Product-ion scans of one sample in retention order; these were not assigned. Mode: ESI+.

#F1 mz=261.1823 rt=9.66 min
• 103.061/102
• 105.080/97
• 114.101/72
• 120.091/999
• 121.095/47
• 170.125/52
• 188.158/215
• 189.162/51
• 198.142/56
• 216.157/70
• 233.183/56
• 261.185/41

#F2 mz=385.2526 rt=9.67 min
• 98.995/59
• 112.084/54
• 113.070/50
• 116.076/59
• 132.083/62
• 138.011/61
• 139.047/54
• 140.054/62
• 140.082/110
• 140.116/56
• 142.088/68
• 149.072/56
• 157.110/52
• 165.108/74
• 167.131/61
• 170.072/56
• 183.052/60
• 196.083/83
• 199.190/53
• 200.091/52
• 209.074/67
• 215.152/58
• 222.134/79
• 226.073/63
• 226.191/60
• 237.075/53
• 245.152/65
• 262.138/73
• 268.020/59
• 269.158/51
• 313.133/63
• 315.083/62
• 341.186/52
• 346.164/52
• 366.161/59
• 385.256/999

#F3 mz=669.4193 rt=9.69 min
• 132.112/72
• 152.066/79
• 153.110/59
• 155.052/57
• 169.150/86
• 187.121/86
• 195.125/54
• 210.118/56
• 217.149/63
• 228.147/81
• 230.133/56
• 231.129/54
• 240.085/59
• 243.155/58
• 259.131/58
• 263.161/403
• 264.168/98
• 325.143/65
• 337.190/67
• 353.086/61
• 360.224/999
• 361.231/136
• 369.662/58
• 378.152/56
• 388.230/56
• 395.240/72
• 407.705/65
• 452.258/55
• 622.081/273
• 622.337/58
• 623.099/74
• 651.362/53
• 666.377/70
• 667.328/54
• 667.393/93
• 669.428/90

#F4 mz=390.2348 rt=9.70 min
• 120.091/999
• 121.092/174
• 132.113/134
• 155.097/50
• 186.111/146
• 231.134/683
• 232.132/85
• 284.107/43

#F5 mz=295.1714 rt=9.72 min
• 103.059/41
• 113.046/57
• 120.092/999
• 121.088/43
• 130.073/102
• 148.089/73
• 155.084/57
• 180.138/42
• 181.103/40
• 182.105/48
• 202.158/52
• 204.104/44
• 205.119/53
• 222.145/223
• 249.174/53
• 257.087/42

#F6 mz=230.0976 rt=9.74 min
• 95.082/78
• 108.054/148
• 112.027/80
• 112.086/54
• 113.042/54
• 124.071/97
• 127.098/69
• 135.094/73
• 138.051/65
• 140.065/70
• 141.118/62
• 149.152/57
• 158.039/324
• 158.103/62
• 183.086/59
• 212.056/999
• 212.183/51
• 212.257/70
• 213.060/129
• 213.186/60
• 214.060/78
• 228.191/53

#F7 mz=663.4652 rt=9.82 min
• 183.166/182
• 197.146/59
• 229.175/999
• 230.176/101
• 239.162/50
• 322.206/318
• 323.207/68
• 407.302/55
• 439.340/45
• 622.083/54

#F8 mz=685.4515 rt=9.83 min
• 116.082/20
• 142.959/22
• 156.041/34
• 159.111/20
• 188.087/18
• 189.104/18
• 229.173/20
• 263.163/67
• 269.121/19
• 290.176/21
• 293.135/18
• 299.131/20
• 327.165/33
• 329.155/19
• 340.181/31
• 360.227/68
• 369.174/20
• 374.200/21
• 380.180/59
• 381.177/30
• 381.228/30
• 382.192/26
• 396.206/21
• 429.281/27
• 451.248/26
• 457.275/21
• 461.317/59
• 473.326/24
• 475.292/19
• 554.340/19
• 572.356/173
• 573.371/37
• 622.082/117
• 682.358/24
• 683.439/35
• 685.451/999

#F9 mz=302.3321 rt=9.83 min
• 95.093/50
• 102.094/42
• 104.064/74
• 108.070/47
• 120.042/56
• 123.048/56
• 130.065/47
• 139.056/56
• 146.083/78
• 155.053/70
• 166.061/50
• 167.088/44
• 167.116/43
• 169.144/73
• 185.086/56
• 188.093/65
• 193.084/57
• 195.126/45
• 205.141/46
• 213.127/42
• 215.086/47
• 224.014/65
• 257.115/40
• 261.173/53
• 264.078/55
• 283.137/44
• 284.243/73
• 284.316/190
• 285.024/53
• 285.331/90
• 288.045/44
• 302.334/999

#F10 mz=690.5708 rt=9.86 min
• 109.106/67
• 174.072/40
• 219.231/47
• 239.254/65
• 280.283/46
• 281.296/47
• 283.155/52
• 311.291/70
• 315.205/41
• 344.184/41
• 381.192/56
• 549.540/999
• 550.542/509
• 551.548/162
• 622.070/43

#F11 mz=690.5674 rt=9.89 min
• 199.104/42
• 237.243/108
• 239.261/61
• 265.145/52
• 280.285/84
• 282.306/42
• 549.537/999
• 550.542/268
• 551.526/46

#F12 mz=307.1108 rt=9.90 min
• 106.049/41
• 112.121/40
• 120.091/105
• 123.096/49
• 134.045/425
• 135.047/50
• 136.060/92
• 144.061/94
• 162.044/420
• 164.061/75
• 180.055/999
• 181.060/187
• 206.091/77
• 208.052/138
• 232.110/56
• 233.104/151
• 235.079/45
• 261.099/791
• 262.109/100
• 263.102/80
• 307.110/170

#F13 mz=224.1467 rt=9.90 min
• 98.070/585
• 119.092/406
• 130.074/366
• 130.975/346
• 155.007/366
• 159.106/279
• 161.109/287
• 169.043/378
• 171.057/287
• 178.038/999
• 178.988/350
• 191.021/486
• 192.024/334
• 209.031/326
• 222.103/330

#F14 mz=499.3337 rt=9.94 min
• 101.031/57
• 101.051/66
• 111.092/76
• 129.118/63
• 136.088/51
• 140.080/62
• 164.053/53
• 172.118/73
• 184.076/60
• 185.067/66
• 197.112/66
• 213.107/90
• 226.191/48
• 239.160/53
• 240.067/70
• 242.130/53
• 243.077/60
• 245.154/50
• 248.114/80
• 260.141/55
• 284.192/49
• 297.141/48
• 305.096/60
• 311.124/64
• 317.167/51
• 326.378/58
• 329.078/49
• 337.158/50
• 338.044/52
• 354.109/71
• 370.167/55
• 381.313/55
• 445.797/65
• 455.057/52
• 456.389/58
• 499.334/999

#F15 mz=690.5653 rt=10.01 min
• 95.094/43
• 219.226/51
• 220.234/49
• 237.237/100
• 239.256/47
• 280.288/105
• 311.281/41
• 341.149/43
• 549.539/999
• 550.544/349
• 551.545/114

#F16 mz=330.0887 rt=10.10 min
• 97.033/143
• 106.092/191
• 116.046/129
• 118.093/140
• 136.076/999
• 137.077/264
• 137.114/123
• 142.056/129
• 147.077/154
• 147.091/183
• 149.074/159
• 149.096/179
• 150.071/146
• 177.136/165
• 193.142/140
• 197.146/137
• 203.065/225
• 207.122/117
• 213.094/127
• 220.150/140
• 223.085/214
• 224.088/118
• 225.058/138
• 229.171/120
• 231.003/115
• 234.042/145
• 235.056/151
• 241.156/168
• 271.135/130
• 280.099/121
• 287.169/115
• 291.015/121
• 312.353/376
• 313.356/249
• 328.263/171
• 330.086/331

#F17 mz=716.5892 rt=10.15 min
• 109.029/76
• 121.113/70
• 130.060/72
• 149.142/90
• 151.156/79
• 164.022/171
• 172.824/73
• 189.100/113
• 191.123/71
• 193.125/95
• 237.240/181
• 240.123/71
• 261.193/73
• 263.156/92
• 265.268/90
• 278.066/83
• 280.290/94
• 291.177/74
• 295.200/72
• 320.142/76
• 348.112/74
• 357.144/82
• 385.058/76
• 439.175/74
• 464.308/78
• 476.031/84
• 492.245/79
• 550.530/80
• 551.561/119
• 575.557/999
• 576.562/258
• 577.561/85
• 578.601/71
• 598.265/89
• 679.462/81
• 714.440/71

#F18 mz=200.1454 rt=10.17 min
• 95.078/79
• 95.092/69
• 96.088/301
• 97.089/59
• 100.081/87
• 100.101/92
• 101.067/133
• 108.091/79
• 111.914/44
• 112.086/75
• 112.122/756
• 113.122/201
• 121.040/44
• 122.101/73
• 127.141/59
• 130.058/70
• 136.123/692
• 137.124/52
• 140.124/56
• 141.996/54
• 142.060/52
• 151.112/49
• 154.077/69
• 154.137/999
• 154.983/42
• 155.114/58
• 155.141/129
• 158.125/44
• 159.130/46
• 160.129/41
• 185.055/174
• 186.056/51
• 186.074/68
• 200.146/223

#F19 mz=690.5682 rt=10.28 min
• 95.094/44
• 237.242/73
• 239.255/73
• 280.289/44
• 549.535/999
• 550.539/393
• 551.539/101

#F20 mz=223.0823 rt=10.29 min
• 102.029/143
• 147.087/155
• 165.039/262
• 165.141/166
• 179.138/195
• 182.097/160
• 191.017/999
• 193.013/153
• 196.106/160
• 198.020/212
• 207.052/623
• 208.049/309
• 209.029/829
• 210.037/256

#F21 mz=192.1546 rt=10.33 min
• 109.076/55
• 118.067/41
• 119.059/999
• 120.065/125
• 135.056/101
• 136.051/43
• 192.155/161

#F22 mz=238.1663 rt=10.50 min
• 109.060/45
• 109.072/43
• 119.095/118
• 123.053/57
• 136.124/318
• 148.088/149
• 149.096/66
• 178.138/999
• 179.141/186

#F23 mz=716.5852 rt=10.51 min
• 95.093/61
• 97.110/59
• 113.108/45
• 120.977/107
• 121.114/56
• 123.126/47
• 135.130/97
• 136.082/54
• 163.161/63
• 164.020/156
• 165.029/86
• 169.112/51
• 189.141/55
• 194.099/49
• 217.098/63
• 265.280/74
• 280.125/47
• 280.285/70
• 311.281/45
• 331.014/54
• 371.164/45
• 415.252/50
• 519.277/57
• 550.537/85
• 551.530/47
• 571.514/67
• 572.520/66
• 573.532/53
• 575.552/999
• 576.557/573
• 577.563/172
• 578.568/72
• 670.492/58
• 701.233/51
• 713.561/53
• 714.545/47

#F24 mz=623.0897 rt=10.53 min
• 269.958/63
• 287.965/42
• 289.971/57
• 290.956/46
• 311.973/66
• 329.988/57
• 331.981/168
• 333.974/64
• 351.987/128
• 353.979/52
• 373.997/64
• 392.007/58
• 394.003/258
• 395.997/44
• 414.013/173
• 416.008/132
• 456.027/214
• 458.023/71
• 476.033/283
• 478.029/416
• 479.033/57
• 540.052/948
• 541.056/141
• 558.066/354
• 621.471/107
• 623.091/999

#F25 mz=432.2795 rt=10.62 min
• 103.060/51
• 107.095/287
• 117.081/79
• 119.097/999
• 120.100/152
• 129.064/42
• 133.077/88
• 135.091/757
• 136.096/130
• 177.105/42
• 249.176/54
• 432.278/44

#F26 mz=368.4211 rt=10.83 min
• 101.084/55
• 102.102/75
• 111.092/48
• 114.094/36
• 121.115/34
• 126.101/38
• 130.057/36
• 131.095/36
• 146.066/34
• 158.170/50
• 159.166/41
• 168.134/44
• 172.184/63
• 173.107/50
• 182.103/31
• 183.061/34
• 184.088/52
• 190.059/35
• 196.128/38
• 197.064/37
• 203.071/41
• 213.175/37
• 221.087/35
• 221.167/39
• 223.231/47
• 226.047/44
• 228.071/37
• 235.122/47
• 252.972/40
• 284.318/36
• 285.358/34
• 290.133/36
• 324.369/44
• 332.290/36
• 350.244/34
• 368.421/999

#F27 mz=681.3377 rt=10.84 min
• 130.166/76
• 135.096/75
• 136.076/98
• 164.941/139
• 174.982/83
• 186.147/84
• 190.103/82
• 210.099/80
• 210.249/113
• 239.173/69
• 280.289/69
• 293.135/71
• 309.158/78
• 311.166/91
• 322.268/76
• 337.271/87
• 338.238/72
• 355.159/78
• 359.156/81
• 367.218/73
• 369.206/72
• 373.183/92
• 424.245/71
• 428.225/85
• 437.219/135
• 465.248/74
• 472.232/80
• 508.355/68
• 545.301/80
• 591.337/199
• 592.318/80
• 622.088/81
• 635.315/73
• 636.330/102
• 679.501/169
• 681.332/999

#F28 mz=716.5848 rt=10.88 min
• 95.096/60
• 109.112/62
• 111.123/47
• 123.128/58
• 135.129/142
• 149.140/65
• 164.022/170
• 177.175/62
• 237.244/116
• 239.261/48
• 265.275/178
• 339.318/44
• 407.268/47
• 550.542/97
• 571.521/44
• 572.528/81
• 575.556/999
• 576.553/493
• 577.568/406
• 578.574/122
• 713.573/59

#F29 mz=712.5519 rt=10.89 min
• 97.112/74
• 103.131/83
• 109.114/82
• 111.090/76
• 111.127/78
• 120.977/430
• 138.994/71
• 164.024/597
• 194.107/72
• 198.067/88
• 227.176/71
• 235.117/87
• 239.252/99
• 260.035/76
• 265.277/79
• 301.147/150
• 312.074/79
• 323.170/71
• 345.247/89
• 395.133/74
• 413.237/180
• 415.262/115
• 454.195/73
• 472.161/86
• 549.531/570
• 550.537/217
• 551.549/120
• 571.516/711
• 572.522/180
• 575.554/999
• 618.325/70
• 623.399/74
• 666.267/71
• 669.506/447
• 670.516/71
• 712.552/449

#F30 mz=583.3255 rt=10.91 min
• 115.085/74
• 161.115/61
• 188.089/63
• 191.056/74
• 193.007/60
• 203.139/68
• 221.162/135
• 223.047/60
• 223.158/101
• 230.931/85
• 231.138/62
• 245.115/89
• 245.187/69
• 247.025/73
• 261.082/59
• 282.297/78
• 287.168/60
• 307.114/74
• 315.171/80
• 318.242/64
• 323.243/72
• 326.234/62
• 330.094/70
• 335.260/68
• 343.117/69
• 356.185/67
• 375.968/65
• 395.148/88
• 414.245/62
• 423.239/67
• 485.285/63
• 537.293/88
• 558.083/134
• 565.293/60
• 581.341/63
• 583.326/999

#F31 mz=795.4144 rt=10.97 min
• 130.099/53
• 184.094/60
• 188.125/70
• 215.148/59
• 278.217/72
• 305.222/67
• 321.263/76
• 322.066/53
• 323.196/54
• 330.084/55
• 334.096/76
• 363.338/70
• 370.200/60
• 389.063/66
• 411.182/59
• 435.146/63
• 438.261/74
• 453.161/54
• 453.218/66
• 487.221/76
• 489.187/60
• 491.249/76
• 509.217/54
• 537.240/62
• 579.357/54
• 587.224/54
• 601.211/62
• 679.491/71
• 705.429/112
• 706.008/69
• 706.457/57
• 737.537/55
• 749.408/81
• 776.624/56
• 791.473/57
• 795.408/999

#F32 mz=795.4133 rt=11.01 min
• 131.018/44
• 133.005/63
• 173.076/41
• 245.050/38
• 271.114/42
• 271.136/39
• 272.108/51
• 273.072/36
• 284.269/42
• 287.174/50
• 301.155/43
• 349.145/40
• 360.235/37
• 378.114/37
• 397.173/38
• 404.112/51
• 409.259/36
• 451.243/40
• 453.298/40
• 509.280/38
• 518.470/38
• 523.298/37
• 559.380/40
• 630.907/37
• 659.390/41
• 703.379/57
• 705.420/70
• 706.414/62
• 707.393/47
• 716.193/42
• 734.547/51
• 735.568/46
• 749.391/54
• 750.412/35
• 776.502/41
• 795.411/999

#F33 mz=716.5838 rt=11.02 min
• 109.112/63
• 121.107/86
• 149.147/72
• 163.162/61
• 164.027/74
• 219.229/52
• 237.243/70
• 265.278/88
• 280.284/68
• 308.320/59
• 311.279/95
• 339.301/41
• 339.332/54
• 355.285/52
• 571.521/54
• 575.557/999
• 576.556/451
• 577.569/310
• 578.573/87
• 670.500/96

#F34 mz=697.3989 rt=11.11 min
• 99.133/60
• 154.094/68
• 154.119/64
• 157.048/60
• 212.133/58
• 216.085/76
• 244.152/63
• 251.149/114
• 259.147/59
• 261.153/62
• 269.287/72
• 298.113/71
• 301.161/58
• 311.314/66
• 336.175/68
• 337.254/61
• 352.058/93
• 364.181/66
• 368.429/83
• 369.271/98
• 377.138/70
• 379.191/76
• 380.178/66
• 395.163/66
• 398.175/59
• 398.199/67
• 422.282/84
• 449.379/68
• 509.195/60
• 509.300/64
• 514.316/64
• 552.539/95
• 555.327/66
• 561.547/74
• 694.523/76
• 697.404/999

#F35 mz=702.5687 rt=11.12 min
• 125.033/59
• 131.049/87
• 135.124/68
• 149.144/181
• 159.086/75
• 194.062/64
• 210.201/57
• 219.235/57
• 229.114/57
• 233.250/131
• 237.242/149
• 239.105/59
• 242.101/66
• 259.154/77
• 279.164/63
• 295.122/63
• 303.090/65
• 321.096/96
• 325.139/63
• 326.310/57
• 327.101/64
• 339.337/62
• 353.077/65
• 367.260/64
• 369.274/69
• 369.315/71
• 375.281/73
• 396.153/71
• 403.154/69
• 407.218/129
• 428.232/63
• 451.334/62
• 561.535/999
• 562.539/205
• 563.551/97
• 564.565/118

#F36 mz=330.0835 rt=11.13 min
• 95.092/79
• 97.002/44
• 111.994/55
• 116.041/47
• 129.852/41
• 130.005/159
• 136.072/75
• 141.022/361
• 143.962/56
• 144.057/999
• 144.104/50
• 145.057/95
• 145.112/56
• 146.061/49
• 161.072/54
• 169.025/40
• 173.142/54
• 175.118/46
• 188.085/62
• 237.236/51
• 267.155/44
• 269.044/41
• 270.209/45
• 273.054/202
• 284.087/51
• 306.778/62

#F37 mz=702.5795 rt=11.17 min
• 97.112/72
• 103.021/69
• 110.120/88
• 127.122/143
• 149.151/72
• 177.044/71
• 181.098/65
• 190.025/72
• 207.116/72
• 225.171/66
• 237.241/74
• 238.248/94
• 271.143/81
• 280.284/93
• 309.203/67
• 327.125/87
• 337.260/81
• 352.039/90
• 352.064/100
• 355.065/71
• 368.426/147
• 374.037/72
• 380.201/80
• 389.310/81
• 409.285/74
• 419.233/93
• 469.263/71
• 547.195/74
• 561.481/117
• 561.540/999
• 562.544/581
• 563.499/76
• 563.546/258
• 564.555/73
• 657.297/81
• 698.408/96

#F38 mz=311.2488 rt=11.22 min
• 113.065/54
• 121.062/48
• 121.112/63
• 125.107/48
• 135.095/57
• 139.132/64
• 145.097/84
• 152.047/63
• 153.107/181
• 155.164/52
• 161.150/48
• 165.115/50
• 181.134/67
• 181.172/49
• 189.117/59
• 191.044/55
• 193.129/60
• 195.160/172
• 196.159/60
• 197.184/49
• 207.191/53
• 224.087/57
• 228.131/58
• 237.240/167
• 244.035/59
• 246.154/49
• 247.190/48
• 248.123/50
• 251.219/67
• 263.130/56
• 263.154/77
• 265.240/999
• 266.242/174
• 293.235/126
• 294.253/52
• 295.255/57

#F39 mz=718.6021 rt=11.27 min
• 121.105/47
• 135.129/67
• 137.149/46
• 163.166/48
• 237.248/65
• 239.255/99
• 265.271/108
• 280.291/40
• 313.249/43
• 339.313/57
• 575.503/112
• 575.556/999
• 576.563/394
• 577.510/110
• 577.571/557
• 578.578/220
• 579.578/64

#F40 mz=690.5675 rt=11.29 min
• 237.242/81
• 239.258/77
• 280.288/58
• 313.299/40
• 549.536/999
• 550.537/385
• 551.547/111

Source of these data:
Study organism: Colostethus panamansis
Acquired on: maXis
Study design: Bacterial isolates cultured from the skin of Panamanian rocket frogs were extracted and profiled by LC-MS/MS to map metabolites onto a 3D frog model. Isolates come from dorsal and ventral body regions of four frogs. Controls include an R2A medium blank and pure compounds.
Extract: ethyl acetate
Setting: dorsal skin
Medium: R2A broth
Data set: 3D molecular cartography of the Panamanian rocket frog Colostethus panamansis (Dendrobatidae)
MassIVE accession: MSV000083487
